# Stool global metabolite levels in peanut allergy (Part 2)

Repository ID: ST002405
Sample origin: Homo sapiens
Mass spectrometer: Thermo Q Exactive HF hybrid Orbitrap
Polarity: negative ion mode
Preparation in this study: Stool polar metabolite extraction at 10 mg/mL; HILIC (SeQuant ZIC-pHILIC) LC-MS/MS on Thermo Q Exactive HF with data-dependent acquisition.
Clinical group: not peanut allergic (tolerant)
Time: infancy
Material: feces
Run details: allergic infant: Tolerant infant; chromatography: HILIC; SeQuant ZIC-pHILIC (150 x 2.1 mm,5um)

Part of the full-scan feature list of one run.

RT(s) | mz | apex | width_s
314 | 87.0591 | 4.8e6 | 8
315 | 89.0482 | 1.5e6 | 26
315 | 210.1242 | 4.5e5 | 23
317 | 87.0587 | 5.2e6 | 7
317 | 114.0551 | 5.0e5 | 18
320 | 87.0293 | 6.1e6 | 8
320 | 231.1346 | 6.2e5 | 47
320 | 87.2371 | 5.4e5 | 22
321 | 87.0440 | 4.0e8 | 32
321 | 180.0330 | 3.3e6 | 29
321 | 269.1393 | 2.8e5 | 24
321 | 253.1079 | 2.8e5 | 24
324 | 165.0549 | 3.3e7 | 30
324 | 87.0293 | 5.3e6 | 4
324 | 121.0650 | 3.2e5 | 27
324 | 100.9846 | 2.9e5 | 52
324 | 473.2038 | 2.7e5 | 47
325 | 87.0580 | 1.5e6 | 5
327 | 87.0297 | 3.8e6 | 13
327 | 87.0591 | 3.6e6 | 13
328 | 87.0297 | 3.2e6 | 7
328 | 166.0584 | 2.0e6 | 27
328 | 165.0938 | 3.1e5 | 17
329 | 225.1477 | 2.5e5 | 6
331 | 87.0291 | 2.5e6 | 4
331 | 356.1826 | 3.4e5 | 47
332 | 178.0465 | 1.4e6 | 16
332 | 246.1344 | 4.4e5 | 36
332 | 357.1013 | 2.8e5 | 18
334 | 122.0238 | 2.1e6 | 18
335 | 210.0881 | 8.8e5 | 21
335 | 238.0717 | 4.1e5 | 24
335 | 84.0080 | 3.6e5 | 26
339 | 144.0659 | 3.5e5 | 33
339 | 190.0503 | 2.7e5 | 30
341 | 225.0262 | 7.5e5 | 16
343 | 166.0173 | 2.8e6 | 17
346 | 110.9975 | 2.8e5 | 15
348 | 225.0879 | 8.0e7 | 40
348 | 161.0450 | 1.3e6 | 35
348 | 247.0697 | 4.7e5 | 39
348 | 213.0878 | 4.2e5 | 33
348 | 177.5872 | 3.3e5 | 32
348 | 226.0846 | 2.9e5 | 39
350 | 111.0189 | 2.2e7 | 17
350 | 164.9857 | 3.0e6 | 16
350 | 225.1497 | 6.7e5 | 47
350 | 266.0599 | 5.3e5 | 30
350 | 188.0923 | 3.4e5 | 34
350 | 309.0702 | 3.3e5 | 51
351 | 111.0399 | 2.6e5 | 12
353 | 153.0187 | 5.6e5 | 20
354 | 159.0293 | 4.7e5 | 21
354 | 115.0391 | 2.7e5 | 19
355 | 487.2370 | 4.6e5 | 66
355 | 114.0551 | 4.1e5 | 20
357 | 265.0566 | 8.4e6 | 31
357 | 243.1148 | 6.0e6 | 37
357 | 103.0390 | 4.4e6 | 24
357 | 112.9847 | 4.0e5 | 51
357 | 491.1519 | 3.0e5 | 27
357 | 226.0857 | 2.7e5 | 30
358 | 158.0452 | 1.3e6 | 24
358 | 165.0413 | 7.9e5 | 14
358 | 225.0269 | 6.8e5 | 15
358 | 452.1867 | 4.4e5 | 35
358 | 339.0931 | 4.0e5 | 34
358 | 184.0610 | 3.3e5 | 25
359 | 93.0335 | 3.1e5 | 45
359 | 84.0080 | 3.1e5 | 23
361 | 254.0703 | 1.4e6 | 24
362 | 451.1837 | 2.6e6 | 32
362 | 182.0454 | 9.7e5 | 22
362 | 181.0978 | 7.0e5 | 33
362 | 187.1083 | 4.2e5 | 40
362 | 181.0171 | 3.4e5 | 21
362 | 186.0767 | 2.8e5 | 28
364 | 217.1191 | 6.0e5 | 32
364 | 179.0377 | 3.8e5 | 28
364 | 100.9846 | 3.4e5 | 30
364 | 269.1255 | 2.7e5 | 23
365 | 73.0171 | 7.2e5 | 6
365 | 233.0662 | 4.5e5 | 19
366 | 211.0721 | 4.7e6 | 29
366 | 288.0837 | 4.6e5 | 49
366 | 73.0394 | 3.7e5 | 7
368 | 73.0399 | 7.0e5 | 6
369 | 73.0284 | 9.1e7 | 7
374 | 73.0169 | 2.1e6 | 7
376 | 73.0393 | 3.1e5 | 8
377 | 112.9847 | 2.8e5 | 20
377 | 110.9749 | 2.6e5 | 13
378 | 87.0440 | 8.2e6 | 37
378 | 73.0169 | 3.0e6 | 13
384 | 73.0396 | 4.7e6 | 14
384 | 144.0296 | 2.8e5 | 16
385 | 147.0653 | 3.4e5 | 12
387 | 73.0284 | 3.0e8 | 22
387 | 74.0316 | 1.2e7 | 22
387 | 218.1028 | 7.5e5 | 20
